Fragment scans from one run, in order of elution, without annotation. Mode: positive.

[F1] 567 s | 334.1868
strong (>30%): 316.224 317.241
medium (5-30%): 97.119 99.059 101.076 109.019 111.041 113.113 115.151 123.121 149.085 167.134 169.182 171.168 187.100 215.121 274.192 299.212

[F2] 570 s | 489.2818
strong (>30%): 471.329 472.242
medium (5-30%): 319.231 335.092 359.260 377.317 389.379 401.324 413.233 415.336 429.298 431.366 443.352 445.275 453.363 454.298 470.496 480.903

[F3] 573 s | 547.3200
strong (>30%): 487.318 528.542 529.477
medium (5-30%): 309.330 417.265 447.315 459.331 488.367 489.336 503.249 511.282 512.361 530.425
weak (<5%): 433.333 443.177 485.491

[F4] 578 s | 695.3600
strong (>30%): 451.199 565.414 635.475 637.454 677.512
medium (5-30%): 309.254 407.240 421.248 423.269 507.170 523.361 581.434 591.456 595.427 607.508 651.402 676.555 678.469

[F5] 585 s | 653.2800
strong (>30%): 541.160 597.222 653.285
medium (5-30%): 329.098 369.184 409.065

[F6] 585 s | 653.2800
strong (>30%): 597.219
medium (5-30%): 369.193 541.179

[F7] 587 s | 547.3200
strong (>30%): 487.226 528.620 529.450 530.345
medium (5-30%): 265.075 309.309 373.255 405.291 415.225 417.186 459.300 485.266 488.407 489.348 501.386 503.331 511.266 512.232

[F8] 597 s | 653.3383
strong (>30%): 369.157
medium (5-30%): 447.157 597.295

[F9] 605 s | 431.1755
strong (>30%): 311.374 375.129
medium (5-30%): 161.040 179.068 225.032 312.354 319.084 335.213 413.304

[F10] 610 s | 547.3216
strong (>30%): 528.515 529.489 530.394
medium (5-30%): 415.257 417.150 447.375 459.435 487.469 488.466 489.445 501.459 503.407 511.475 512.382
weak (<5%): 262.262 403.405 430.998 485.350

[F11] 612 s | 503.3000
strong (>30%): 467.378 485.387 486.307
medium (5-30%): 280.234 309.178 327.337 369.316 371.223 373.228 387.255 415.404 443.278 445.078 457.329 468.344 484.528
weak (<5%): 401.411 459.292

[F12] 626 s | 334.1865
strong (>30%): 316.222 317.078
medium (5-30%): 99.074 109.121 111.061 113.039 115.121 123.158 149.192 155.197 157.105 167.131 169.156 171.065 215.119 257.075 276.160 299.038

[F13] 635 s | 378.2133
strong (>30%): 99.136 113.075 157.104 343.215 360.394 361.232 378.212
medium (5-30%): 94.960 97.060 115.088 123.094 137.117 159.108 195.172 220.274 248.229 318.111 333.247

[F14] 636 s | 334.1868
strong (>30%): 317.206
medium (5-30%): 97.095 99.021 101.103 109.138 113.068 115.062 123.127 169.024 171.115 184.234 215.140 224.210 250.240 278.310 299.202 316.257
weak (<5%): 198.241

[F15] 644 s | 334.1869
strong (>30%): 316.159 317.192
medium (5-30%): 97.075 109.144 111.071 113.110 115.120 149.161 157.147 169.168 171.185 212.172 215.114 224.183 247.313 264.327 274.150 299.282

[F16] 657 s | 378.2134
strong (>30%): 97.082 98.982 113.095 115.151 141.058 157.094 343.243 360.197 361.197
medium (5-30%): 101.127 111.119 123.072 137.148 195.213 248.149 262.152 317.999 359.424

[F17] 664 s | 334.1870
strong (>30%): 316.173 317.192
medium (5-30%): 99.100 101.100 109.066 111.068 113.063 115.092 123.155 125.075 149.143 157.142 167.114 169.126 171.180 204.175 215.152 299.316

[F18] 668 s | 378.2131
strong (>30%): 97.041 99.065 113.100 115.071 157.104 343.081 360.275 361.159
medium (5-30%): 85.112 101.131 109.109 111.132 123.093 141.175 248.225 315.198 318.246 359.348

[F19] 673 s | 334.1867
strong (>30%): 316.235 317.158
medium (5-30%): 99.029 101.112 111.093 113.112 115.134 122.997 125.123 149.152 155.191 157.056 167.123 169.068 171.133 215.114 274.219 299.217

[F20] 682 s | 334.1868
strong (>30%): 316.124 317.193
medium (5-30%): 99.025 101.139 109.071 113.053 115.116 123.110 131.091 149.134 153.105 157.050 167.182 169.077 171.126 215.058 274.263 299.257

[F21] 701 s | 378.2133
strong (>30%): 99.030 157.010 360.286 361.249
medium (5-30%): 111.115 113.153 115.098 123.077 141.172 159.134 195.191 248.192 290.361 315.176 318.235 333.279 342.222 343.257

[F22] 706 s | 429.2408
strong (>30%): 98.984 123.042 183.063 301.140 309.279 311.295 312.298 317.136 341.019 359.029
medium (5-30%): 116.050 161.097 165.092 197.080 209.080 297.131 341.158 398.092

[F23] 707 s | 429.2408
strong (>30%): 311.389 341.164 369.263 411.297
medium (5-30%): 165.069 239.183 267.164 297.182 299.168 309.299 316.316 319.045 325.376 371.295 383.290 393.255 410.427 412.339

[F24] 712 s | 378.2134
strong (>30%): 97.099 99.089 101.097 115.145 157.023 318.132 359.393 360.301 361.196
medium (5-30%): 95.031 111.121 123.021 141.067 142.074 248.142 290.363 342.323 343.265

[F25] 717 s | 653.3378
strong (>30%): 597.276 653.339
medium (5-30%): 283.110 311.142 337.194 367.205 541.213
weak (<5%): 227.048 229.100 281.131 313.121 339.173 369.184 447.171

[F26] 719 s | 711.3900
strong (>30%): 653.419
medium (5-30%): 581.383 623.467 651.371 693.535 694.583
weak (<5%): 454.325 467.271 692.691

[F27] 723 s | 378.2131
strong (>30%): 99.025 113.087 115.138 157.064 360.301 361.241
medium (5-30%): 95.099 101.091 109.132 123.099 141.110 159.074 195.140 248.209 318.103 343.196 350.225 359.417

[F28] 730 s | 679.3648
strong (>30%): 261.108 463.367 561.483 591.338 619.696 621.317 625.289 661.407 662.488
medium (5-30%): 181.136 289.210 433.285 533.448 549.450 589.416 603.356 635.508 649.720

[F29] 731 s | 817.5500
strong (>30%): 576.222 632.294
medium (5-30%): 219.166 688.280

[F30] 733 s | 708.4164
strong (>30%): 621.454
medium (5-30%): 409.277 464.544 480.105 520.454 578.280 592.281 620.709 622.511 673.648 690.438 691.537
weak (<5%): 173.204 422.423 551.449 579.444 650.491 672.032

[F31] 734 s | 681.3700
strong (>30%): 621.394 622.382
medium (5-30%): 365.218 377.204 409.419 437.185 489.441 500.609 501.785 507.290 518.766 551.376 593.451 623.314 625.452 639.510 645.606 663.443

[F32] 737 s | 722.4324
strong (>30%): 704.696 705.517
medium (5-30%): 269.311 407.067 477.233 579.219 591.491 592.491 617.517 621.389 622.347 633.897 662.426 663.476 664.466 686.461 687.400 703.588

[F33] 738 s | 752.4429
strong (>30%): 479.488 551.452 579.283 621.383 622.303 684.222 691.651 692.572 694.458 717.463 733.743 734.609 735.648
medium (5-30%): 251.271 406.207 631.116 664.511 689.617

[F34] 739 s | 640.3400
strong (>30%): 623.489
medium (5-30%): 283.308 580.542 582.202 584.342 622.418
weak (<5%): 312.363 434.184 605.477

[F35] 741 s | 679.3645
strong (>30%): 224.160 433.248 434.488 493.528 619.384 661.497
medium (5-30%): 178.956 297.283 413.113 447.138 461.348 479.411 507.285 527.587 621.312 635.444 662.548 667.396

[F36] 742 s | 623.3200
strong (>30%): 433.155 434.158 623.318
medium (5-30%): 147.117 244.998 377.093 378.096 435.161
weak (<5%): 148.121 239.048 295.110 296.114 321.029 322.032

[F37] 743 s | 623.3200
strong (>30%): 511.196 566.291 567.250
medium (5-30%): 241.199 242.195 243.266 271.216 272.203 273.288 335.196 336.172 337.181 433.156 434.184 435.157 509.211 510.225 565.315

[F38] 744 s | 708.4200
strong (>30%): 578.344 690.564 691.459
medium (5-30%): 492.243 504.386 577.611 587.324 591.529 592.390 645.432 647.564 648.533 649.477 650.464 664.711 672.170 673.455 689.530

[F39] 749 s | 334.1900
strong (>30%): 316.151 317.142
medium (5-30%): 97.088 99.129 109.089 111.070 113.051 115.022 141.157 149.079 157.057 169.127 171.073 215.146 250.252 274.060 299.189 325.776

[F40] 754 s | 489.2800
strong (>30%): 317.111 377.135 471.382 472.276 480.883
medium (5-30%): 265.015 335.059 357.187 359.202 385.072 401.219 429.084 431.185 433.347 445.160 453.514 454.334 470.440

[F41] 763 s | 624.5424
strong (>30%): 327.201 467.351
medium (5-30%): 133.046 177.084 221.160 273.190 607.555
weak (<5%): 283.188 606.599

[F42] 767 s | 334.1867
strong (>30%): 316.239 317.176
medium (5-30%): 97.110 99.043 101.115 113.126 115.088 127.111 141.090 149.075 157.057 167.044 169.158 171.175 215.162 271.183 274.209 299.230

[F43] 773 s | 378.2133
strong (>30%): 99.123 115.157 157.108 248.242 360.217 361.175
medium (5-30%): 97.070 101.110 111.108 113.137 123.067 141.006 155.082 232.248 318.209 320.225 343.203 359.398

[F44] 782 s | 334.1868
strong (>30%): 316.219 317.129
medium (5-30%): 97.132 99.125 113.061 115.145 123.138 141.177 149.157 155.087 157.177 167.046 169.129 171.163 215.116 257.151 274.341 299.269

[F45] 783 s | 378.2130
strong (>30%): 97.079 99.131 157.086 318.185 343.070 360.251 361.222
medium (5-30%): 101.098 111.147 113.015 115.082 123.033 141.149 155.150 195.234 248.139 359.271 378.209

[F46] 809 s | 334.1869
strong (>30%): 97.126 316.236 317.172
medium (5-30%): 101.000 109.096 111.055 113.082 123.142 143.128 149.150 157.117 166.988 169.112 171.053 187.089 215.088 274.254 299.223

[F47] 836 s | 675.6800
strong (>30%): 184.074
medium (5-30%): 185.078 186.078 338.343

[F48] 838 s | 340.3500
strong (>30%): 305.355 322.309 323.343
medium (5-30%): 303.372

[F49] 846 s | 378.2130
strong (>30%): 99.119 115.041 157.082 360.340 361.141
medium (5-30%): 97.016 101.056 111.042 113.090 123.072 141.159 159.159 231.138 248.078 301.262 318.149 342.281 343.167

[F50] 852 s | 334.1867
strong (>30%): 101.083 316.215 317.090
medium (5-30%): 97.132 99.108 109.141 111.115 113.136 115.125 123.126 149.078 157.104 167.080 169.093 171.144 215.191 274.083 299.129

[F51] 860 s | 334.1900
strong (>30%): 316.199 317.129
medium (5-30%): 97.121 99.077 101.112 111.036 115.047 140.969 148.972 157.138 167.155 169.156 171.177 203.218 215.162 257.174 274.189 299.213

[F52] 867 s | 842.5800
strong (>30%): 375.257 564.679 598.426 721.182 782.300 783.475 784.375 785.497 798.605 807.462 824.691 825.483
medium (5-30%): 341.274 424.422 524.322 642.156 696.610 757.258

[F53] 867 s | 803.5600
strong (>30%): 219.175 220.178
medium (5-30%): 184.074 221.181

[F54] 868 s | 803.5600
strong (>30%): 219.136 220.135 786.580
medium (5-30%): 203.102 204.121 221.134 730.481 784.669 785.787
weak (<5%): 729.330

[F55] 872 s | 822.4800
strong (>30%): 604.350 766.518
medium (5-30%): 548.336 761.997 762.705 763.602 804.512 805.656
weak (<5%): 386.126

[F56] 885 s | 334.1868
strong (>30%): 316.205 317.119
medium (5-30%): 97.099 99.005 101.086 109.133 113.030 115.050 123.063 149.103 155.195 157.089 167.185 169.097 171.144 215.181 274.204 299.226

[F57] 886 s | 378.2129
strong (>30%): 99.073 157.085 248.164 318.129 343.082 360.291 361.190
medium (5-30%): 101.091 111.054 113.098 115.034 123.076 125.072 137.126 141.127 195.211 320.218 359.202

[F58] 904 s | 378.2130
strong (>30%): 97.110 99.009 115.034 157.128 318.099 343.215 360.307 361.235
medium (5-30%): 101.111 111.146 113.033 123.059 125.070 141.012 159.165 248.252 315.297 359.340

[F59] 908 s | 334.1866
strong (>30%): 97.126 99.101 109.126 316.305 317.279
medium (5-30%): 111.153 113.065 115.138 131.125 149.104 157.154 169.133 187.209 215.116 243.154 259.271 298.253 299.113

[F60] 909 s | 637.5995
strong (>30%): 210.186 227.213 581.243
medium (5-30%): 393.088 525.181 530.493 547.521

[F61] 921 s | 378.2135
strong (>30%): 97.132 99.006 113.105 115.139 157.074 248.179 318.174 360.263 361.254
medium (5-30%): 95.109 101.140 111.144 123.061 141.167 142.176 195.126 343.230 359.339

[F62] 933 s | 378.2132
strong (>30%): 99.034 115.121 157.075 318.032 343.335 360.233 361.151 369.361
medium (5-30%): 95.101 101.105 111.069 113.073 123.113 141.028 142.137 248.033 332.244 341.789

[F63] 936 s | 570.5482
strong (>30%): 225.182 272.278
medium (5-30%): 135.104 137.141 254.285 271.253 328.296 496.534 553.409
weak (<5%): 121.047 123.111 149.002 311.334 552.426

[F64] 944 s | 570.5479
strong (>30%): 225.155 272.279 514.269 553.438
medium (5-30%): 121.148 123.094 135.080 149.119 254.270 271.302 311.326 328.389 458.242 496.518 513.299 535.345 552.483
weak (<5%): 137.179

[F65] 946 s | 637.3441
strong (>30%): 375.130 431.202
medium (5-30%): 353.209 367.226 581.298
weak (<5%): 311.148 337.190 385.225

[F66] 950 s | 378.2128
strong (>30%): 97.132 99.037 113.117 115.073 157.128 318.207 343.241 360.275 361.230
medium (5-30%): 101.073 109.149 111.117 123.082 141.057 248.130 319.249 320.297 359.397

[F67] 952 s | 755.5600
strong (>30%): 184.074 570.549
medium (5-30%): 185.078 638.454

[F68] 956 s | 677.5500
strong (>30%): 184.074
medium (5-30%): 185.078 186.078

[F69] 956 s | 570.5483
strong (>30%): 225.205 272.316
medium (5-30%): 123.135 135.107 149.139 254.288 328.376 496.562 553.533
weak (<5%): 137.108 514.466

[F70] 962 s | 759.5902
strong (>30%): 184.074
medium (5-30%): 93.940 123.042 149.045 185.077 208.854 281.051 281.144 322.265 337.706 341.022 416.036 512.373 517.701
weak (<5%): 91.882

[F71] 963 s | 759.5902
strong (>30%): 184.150 281.055 430.141 503.061 504.206 573.522 574.753 629.370 699.354 700.507 701.519 741.523 742.544
medium (5-30%): 429.065 515.412 572.540 671.433 724.437

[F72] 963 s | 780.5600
strong (>30%): 184.062
medium (5-30%): 724.526 780.554
weak (<5%): 464.257

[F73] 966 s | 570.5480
strong (>30%): 225.171 272.284
medium (5-30%): 123.090 135.087 149.109 254.240 271.246 328.387 496.575
weak (<5%): 121.050 137.087

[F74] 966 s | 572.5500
strong (>30%): 225.234 226.230 272.311 273.298
medium (5-30%): 121.143 123.131 135.124 136.136 137.168 149.159 254.320 255.319 274.294 328.334 329.333 497.542 515.560
weak (<5%): 207.235

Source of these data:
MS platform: LTQ Velos ETD
Method: LC-MS/MS lipidomics positive mode
Run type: pooled QC
Title: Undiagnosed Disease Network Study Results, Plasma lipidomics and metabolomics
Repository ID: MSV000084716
